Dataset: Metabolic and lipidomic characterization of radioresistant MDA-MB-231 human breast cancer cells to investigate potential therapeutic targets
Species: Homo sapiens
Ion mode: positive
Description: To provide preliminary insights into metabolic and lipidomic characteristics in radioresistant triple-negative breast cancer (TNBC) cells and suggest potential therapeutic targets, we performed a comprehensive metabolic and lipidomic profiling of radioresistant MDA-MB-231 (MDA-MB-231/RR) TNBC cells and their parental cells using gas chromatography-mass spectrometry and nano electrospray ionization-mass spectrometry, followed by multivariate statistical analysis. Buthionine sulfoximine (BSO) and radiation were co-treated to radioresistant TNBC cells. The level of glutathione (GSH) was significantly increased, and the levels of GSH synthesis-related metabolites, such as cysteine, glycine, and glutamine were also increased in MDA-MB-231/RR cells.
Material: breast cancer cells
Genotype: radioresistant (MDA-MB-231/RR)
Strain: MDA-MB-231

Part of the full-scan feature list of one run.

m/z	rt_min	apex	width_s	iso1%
826.7	0.14	1.8e4	2	-
1057.3	0.14	1.8e4	2	-
790.8	0.14	1.5e4	2	-
793.7	0.14	1.4e4	0	-
629.5	0.14	1.4e4	1	-
627.9	0.14	1.3e4	2	-
1056.6	0.14	1.3e4	1	-
829.5	0.14	1.3e4	1	-
999.2	0.14	1.3e4	1	-
797.1	0.14	2.0e4	5	-
623.9	0.14	1.8e4	6	-
565.3	0.14	1.4e4	1	-
944.2	0.14	1.3e4	2	-
835.9	0.14	1.3e4	2	-
1010.1	0.14	2.6e4	1	-
816.4	0.14	2.6e4	1	-
812.5	0.14	2.5e4	2	-
1035.3	0.14	2.5e4	3	-
766.5	0.14	1.8e4	3	64
957.1	0.14	1.7e4	1	-
522.5	0.14	1.6e4	1	-
1169.4	0.14	1.6e4	4	-
769.4	0.14	1.5e4	4	-
648.4	0.14	1.4e4	1	-
1156.0	0.14	1.3e4	3	-
600.8	0.14	1.3e4	1	-
841.4	0.14	1.2e4	1	-
671.2	0.15	2.2e4	5	-
894.9	0.15	1.9e4	3	-
848.3	0.15	1.9e4	3	-
783.4	0.15	1.8e4	3	-
639.4	0.15	1.7e4	6	-
1042.9	0.15	1.7e4	5	-
830.2	0.15	1.6e4	5	-
777.1	0.15	1.6e4	2	-
590.4	0.15	1.4e4	1	-
752.4	0.15	1.4e4	1	-
774.1	0.15	1.4e4	0	-
622.0	0.15	1.3e4	1	-
658.5	0.15	1.2e4	1	-
814.8	0.15	2.4e4	4	-
1027.3	0.15	1.8e4	0	-
825.2	0.15	1.7e4	5	-
1072.4	0.15	1.7e4	3	-
921.6	0.15	1.5e4	1	-
768.7	0.15	1.5e4	1	-
1039.5	0.15	1.3e4	4	-
647.3	0.15	1.3e4	1	-
762.2	0.15	2.3e4	3	-
831.0	0.15	2.1e4	7	-
616.1	0.15	1.9e4	1	-
615.9	0.15	1.9e4	2	-
617.0	0.15	1.9e4	5	-
780.3	0.15	1.7e4	1	-
1033.0	0.15	1.7e4	2	-
591.8	0.15	1.5e4	1	-
1029.1	0.15	1.4e4	2	-
668.3	0.15	1.4e4	2	-
675.3	0.15	1.4e4	1	-
657.4	0.15	1.3e4	2	-
646.9	0.15	1.2e4	3	-
896.7	0.15	2.2e4	5	-
812.4	0.15	2.1e4	12	70
522.8	0.15	2.0e4	5	-
686.0	0.15	1.8e4	5	-
633.1	0.15	1.7e4	5	-
1167.9	0.15	1.5e4	1	-
725.4	0.15	1.4e4	1	-
598.0	0.15	1.3e4	1	-
407.3	0.15	1.3e4	1	-
1015.5	0.15	1.2e4	1	-
910.3	0.15	1.2e4	2	-
774.6	0.15	2.3e4	13	-
578.0	0.15	2.0e4	2	-
812.1	0.15	1.9e4	3	-
590.9	0.15	1.8e4	4	-
931.4	0.15	1.8e4	1	-
1041.8	0.15	1.8e4	4	-
836.0	0.15	1.6e4	1	-
1019.4	0.15	1.4e4	1	-
1098.8	0.15	1.3e4	1	-
808.7	0.16	2.2e4	8	-
537.2	0.16	2.1e4	5	-
831.9	0.16	2.0e4	4	-
780.5	0.16	1.9e4	8	-
1007.9	0.16	1.8e4	1	-
835.2	0.16	1.7e4	1	-
748.4	0.16	1.6e4	1	-
768.0	0.16	1.6e4	2	-
750.4	0.16	1.6e4	4	-
679.9	0.16	1.3e4	3	-
779.8	0.16	1.3e4	1	-
632.2	0.16	1.3e4	2	-
793.0	0.16	1.2e4	1	-
769.4	0.16	2.3e4	5	-
576.6	0.16	2.3e4	10	-
643.0	0.16	1.9e4	5	-
706.5	0.16	1.9e4	3	-
811.2	0.16	1.8e4	2	-
730.6	0.16	1.6e4	8	-
744.6	0.16	1.6e4	2	-
920.7	0.16	1.5e4	1	-
628.5	0.16	1.5e4	3	-
750.2	0.16	1.4e4	3	-
911.5	0.16	1.4e4	1	-
1039.6	0.16	1.3e4	2	-
898.3	0.16	1.3e4	1	-
810.6	0.16	2.6e4	3	-
639.1	0.16	2.0e4	4	-
671.2	0.16	1.4e4	2	-
959.1	0.16	1.3e4	1	-
834.9	0.16	2.2e4	4	-
746.1	0.16	2.0e4	4	-
670.2	0.16	1.4e4	3	-
648.7	0.16	1.3e4	1	-
599.9	0.16	1.3e4	1	-
658.9	0.16	1.3e4	1	-
1076.2	0.16	1.2e4	1	-
809.7	0.16	2.4e4	7	-
985.5	0.16	2.3e4	1	93
608.0	0.16	2.0e4	5	-
1087.4	0.16	1.4e4	1	-
672.0	0.16	1.4e4	2	-
1069.7	0.16	1.3e4	5	-
1041.2	0.16	1.3e4	2	-
836.9	0.16	1.3e4	3	-
614.9	0.17	2.3e4	4	-
721.3	0.17	2.1e4	7	-
791.1	0.17	2.0e4	5	-
485.1	0.17	1.9e4	1	-
630.7	0.17	1.7e4	4	-
614.1	0.17	1.6e4	3	-
790.5	0.17	1.6e4	1	-
808.1	0.17	1.6e4	1	-
1058.2	0.17	1.5e4	2	-
1056.6	0.17	1.5e4	1	88
691.3	0.17	1.3e4	1	-
584.3	0.17	1.3e4	4	-
849.2	0.17	1.3e4	1	-
462.0	0.17	1.3e4	1	-
718.5	0.17	2.5e4	6	-
590.9	0.17	2.3e4	2	-
640.9	0.17	2.2e4	11	-
824.2	0.17	2.0e4	6	-
822.5	0.17	2.0e4	9	-
1033.6	0.17	1.9e4	4	95
1038.0	0.17	1.8e4	13	-
623.4	0.17	1.7e4	3	-
705.1	0.17	1.6e4	1	-
591.3	0.17	1.5e4	3	-
829.3	0.17	1.4e4	2	-
657.9	0.17	1.4e4	3	-
621.2	0.17	1.4e4	2	-
778.0	0.17	1.4e4	3	-
983.2	0.17	1.4e4	1	-
575.2	0.17	1.3e4	1	-
840.5	0.17	1.2e4	1	-
735.4	0.17	2.0e4	9	-
783.6	0.17	1.8e4	7	-
680.8	0.17	1.3e4	2	-
600.3	0.17	1.2e4	2	-
782.0	0.17	1.2e4	1	-
903.7	0.17	1.2e4	1	-
657.0	0.17	1.2e4	1	-
824.7	0.17	2.4e4	6	-
986.4	0.17	2.4e4	6	-
641.6	0.17	2.0e4	10	-
827.8	0.17	1.8e4	9	-
792.4	0.17	1.8e4	5	-
847.1	0.17	1.7e4	6	-
685.5	0.17	1.5e4	2	-
794.9	0.17	1.4e4	2	-
753.3	0.17	1.3e4	1	-
622.9	0.17	2.1e4	9	-
533.2	0.17	2.1e4	9	-
600.7	0.17	1.8e4	3	-
1039.3	0.17	1.8e4	4	-
687.8	0.17	1.5e4	2	-
1087.0	0.17	1.4e4	1	-
632.4	0.17	1.4e4	2	-
904.2	0.17	1.3e4	1	-
584.7	0.18	2.6e4	1	-
814.6	0.18	2.2e4	3	-
641.7	0.18	1.9e4	3	-
756.4	0.18	1.6e4	1	-
583.0	0.18	1.6e4	2	-
1026.3	0.18	1.5e4	2	-
565.1	0.18	1.5e4	1	-
766.6	0.18	1.4e4	3	-
686.6	0.18	1.4e4	1	-
780.2	0.18	1.4e4	1	-
1044.9	0.18	1.3e4	2	-
626.7	0.18	2.5e4	8	-
748.5	0.18	2.0e4	11	-
484.8	0.18	2.0e4	6	-
794.0	0.18	1.8e4	1	-
1169.5	0.18	1.7e4	5	-
830.9	0.18	1.7e4	4	-
721.7	0.18	1.7e4	3	-
813.8	0.18	1.6e4	4	-
1087.6	0.18	1.5e4	2	88
778.3	0.18	1.4e4	4	-
1156.8	0.18	1.4e4	2	-
894.1	0.18	1.3e4	1	-
637.0	0.18	1.3e4	2	-
622.6	0.18	2.3e4	13	-
752.4	0.18	1.8e4	3	-
784.1	0.18	1.6e4	2	-
742.4	0.18	1.6e4	3	-
622.4	0.18	1.6e4	1	-
1055.4	0.18	1.6e4	2	-
583.1	0.18	1.5e4	3	-
1039.2	0.18	1.5e4	6	-
1032.6	0.18	1.3e4	1	-
1015.5	0.18	1.3e4	3	-
581.1	0.18	1.2e4	1	-
810.4	0.18	2.3e4	2	-
1083.5	0.18	2.0e4	1	-
625.9	0.18	1.9e4	5	-
590.7	0.18	1.8e4	3	-
828.5	0.18	1.7e4	8	-
702.4	0.18	1.5e4	3	-
1008.2	0.18	1.5e4	1	-
659.1	0.18	1.4e4	1	-
480.7	0.18	1.4e4	3	-
905.5	0.18	1.4e4	3	-
604.7	0.18	1.2e4	0	-
815.9	0.19	2.3e4	3	-
685.9	0.19	2.1e4	5	-
617.1	0.19	1.8e4	2	-
639.6	0.19	1.7e4	1	-
504.6	0.19	1.6e4	2	-
641.8	0.19	1.6e4	1	-
703.1	0.19	1.6e4	1	-
722.4	0.19	1.3e4	1	-
997.3	0.19	1.2e4	1	-
790.0	0.19	2.4e4	5	74
1034.6	0.19	2.0e4	8	-
780.6	0.19	1.8e4	4	-
632.9	0.19	1.7e4	4	-
656.8	0.19	1.6e4	1	-
813.2	0.19	1.5e4	1	-
1073.1	0.19	1.5e4	1	-
1055.6	0.19	1.4e4	1	-
1040.1	0.19	1.4e4	2	-
586.7	0.19	1.4e4	1	-
848.2	0.19	1.4e4	2	-
1058.6	0.19	1.3e4	2	-
754.6	0.19	1.2e4	1	-
563.4	0.19	2.6e4	1	-
1040.5	0.19	2.0e4	3	-
840.9	0.19	1.9e4	1	-
775.4	0.19	1.7e4	1	-
669.0	0.19	1.5e4	1	-
814.0	0.19	1.3e4	2	-
724.3	0.19	1.3e4	1	-
804.8	0.19	2.5e4	1	-
1037.0	0.19	2.3e4	6	-
685.2	0.19	2.2e4	3	-
784.1	0.19	1.9e4	1	-
596.9	0.19	1.7e4	3	-
836.7	0.19	1.7e4	4	-
1019.6	0.19	1.4e4	3	-
631.2	0.19	1.4e4	3	-
782.0	0.19	1.4e4	1	-
848.7	0.19	1.3e4	1	-
684.1	0.19	2.1e4	4	-
833.2	0.19	2.1e4	2	-
718.6	0.19	2.1e4	4	-
773.5	0.19	2.0e4	11	-
831.2	0.19	1.9e4	4	-
1028.4	0.19	1.6e4	2	-
1053.0	0.19	1.5e4	3	-
850.4	0.19	1.4e4	3	-
537.2	0.19	1.3e4	2	-
628.5	0.19	1.3e4	2	-
764.2	0.19	1.2e4	1	-
844.2	0.19	1.2e4	3	-
768.5	0.20	2.5e4	4	66
626.2	0.20	2.5e4	5	-
776.8	0.20	1.9e4	2	-
1168.5	0.20	1.8e4	3	-
730.7	0.20	1.5e4	1	-
909.8	0.20	1.4e4	2	-
591.5	0.20	1.3e4	3	-
1074.2	0.20	1.2e4	1	-
586.1	0.20	2.2e4	7	-
606.8	0.20	1.7e4	4	-
1025.9	0.20	1.6e4	2	82
1030.0	0.20	1.5e4	3	-
585.6	0.20	1.5e4	1	-
622.1	0.20	1.4e4	2	-
566.4	0.20	1.4e4	1	-
637.4	0.20	1.7e4	3	-
771.6	0.20	1.4e4	2	-
621.2	0.20	1.4e4	1	-
645.2	0.20	1.2e4	3	-
687.6	0.20	2.1e4	9	-
831.9	0.20	2.0e4	8	-
920.3	0.20	1.6e4	1	-
1070.3	0.20	1.6e4	4	101
783.3	0.20	1.4e4	1	-
876.4	0.20	1.4e4	1	-
1044.3	0.20	1.4e4	3	97
896.4	0.20	2.7e4	9	88
744.3	0.20	2.3e4	1	62
1015.1	0.20	1.7e4	1	-
584.4	0.20	1.6e4	2	-
748.8	0.20	1.5e4	2	-
756.5	0.20	1.5e4	1	-
634.9	0.20	1.4e4	1	-
793.2	0.20	1.4e4	1	-
637.9	0.20	1.3e4	1	-
840.1	0.20	1.3e4	1	-
1072.8	0.20	1.3e4	2	-
693.1	0.20	1.3e4	1	-
632.2	0.20	1.3e4	2	-
657.1	0.20	1.3e4	6	-
642.5	0.20	1.3e4	2	-
669.9	0.20	1.2e4	3	-
790.4	0.21	2.6e4	5	-
626.9	0.21	2.4e4	10	-
703.4	0.21	2.2e4	11	-
834.3	0.21	2.2e4	12	-
811.7	0.21	2.1e4	14	-
797.2	0.21	2.1e4	13	-
776.2	0.21	2.0e4	6	68
767.4	0.21	1.9e4	3	-
772.9	0.21	1.8e4	2	-
630.9	0.21	1.7e4	6	-
1033.0	0.21	1.7e4	5	-
1069.8	0.21	1.4e4	5	-
842.9	0.21	1.4e4	3	-
643.2	0.21	1.3e4	2	-
680.1	0.21	1.3e4	1	-
759.6	0.21	2.4e4	3	-
719.5	0.21	2.3e4	4	-
687.8	0.21	2.2e4	3	-
822.3	0.21	2.0e4	1	-
833.4	0.21	2.0e4	1	-
1169.2	0.21	1.9e4	2	-
638.8	0.21	1.8e4	6	-
504.5	0.21	1.8e4	8	-
1055.9	0.21	1.7e4	3	-
676.5	0.21	1.4e4	1	-
747.9	0.21	1.3e4	1	-
881.9	0.21	1.3e4	1	-
851.1	0.21	1.3e4	4	-
849.5	0.21	1.3e4	1	-
611.9	0.21	2.5e4	10	-
794.3	0.21	2.4e4	6	-
1042.2	0.21	2.1e4	6	-
1056.4	0.21	1.6e4	5	89
709.8	0.21	1.6e4	2	-
1084.5	0.21	1.4e4	2	-
668.3	0.21	1.4e4	3	-
1021.7	0.21	1.3e4	2	-
716.5	0.21	1.3e4	2	-
987.4	0.21	1.3e4	1	-
564.8	0.21	1.2e4	1	-
597.3	0.21	1.2e4	2	-
1155.1	0.21	1.5e4	1	-
663.3	0.21	1.3e4	4	-
835.8	0.21	1.9e4	8	-
1054.5	0.21	1.5e4	3	-
731.4	0.21	1.3e4	2	-
575.0	0.21	1.3e4	2	-
648.5	0.21	1.2e4	3	-
844.2	0.21	1.2e4	1	-
748.1	0.22	2.4e4	4	-
759.8	0.22	2.3e4	1	-
823.0	0.22	2.2e4	6	-
586.2	0.22	2.1e4	8	-
684.1	0.22	1.7e4	2	-
522.3	0.22	1.7e4	2	-
522.9	0.22	1.5e4	1	-
791.4	0.22	1.4e4	2	-
693.3	0.22	1.4e4	4	-
484.4	0.22	1.3e4	3	-
689.5	0.22	1.2e4	1	-
808.4	0.22	2.6e4	4	-
806.5	0.22	2.2e4	8	-
705.5	0.22	1.7e4	7	-
575.8	0.22	1.6e4	1	-
793.8	0.22	1.6e4	1	-
725.5	0.22	1.5e4	1	-
523.8	0.22	1.4e4	1	-
1041.5	0.22	1.4e4	2	-
1156.5	0.22	1.3e4	3	-
550.6	0.22	1.2e4	1	-
642.7	0.22	1.2e4	2	-
1035.0	0.22	2.5e4	9	-
1056.0	0.22	1.8e4	5	73
407.2	0.22	1.7e4	3	-
638.4	0.22	1.6e4	3	-
624.2	0.22	1.6e4	4	-
616.5	0.22	1.5e4	4	-
1038.6	0.22	1.5e4	1	-
943.8	0.22	1.4e4	2	-
1070.7	0.22	1.4e4	1	-
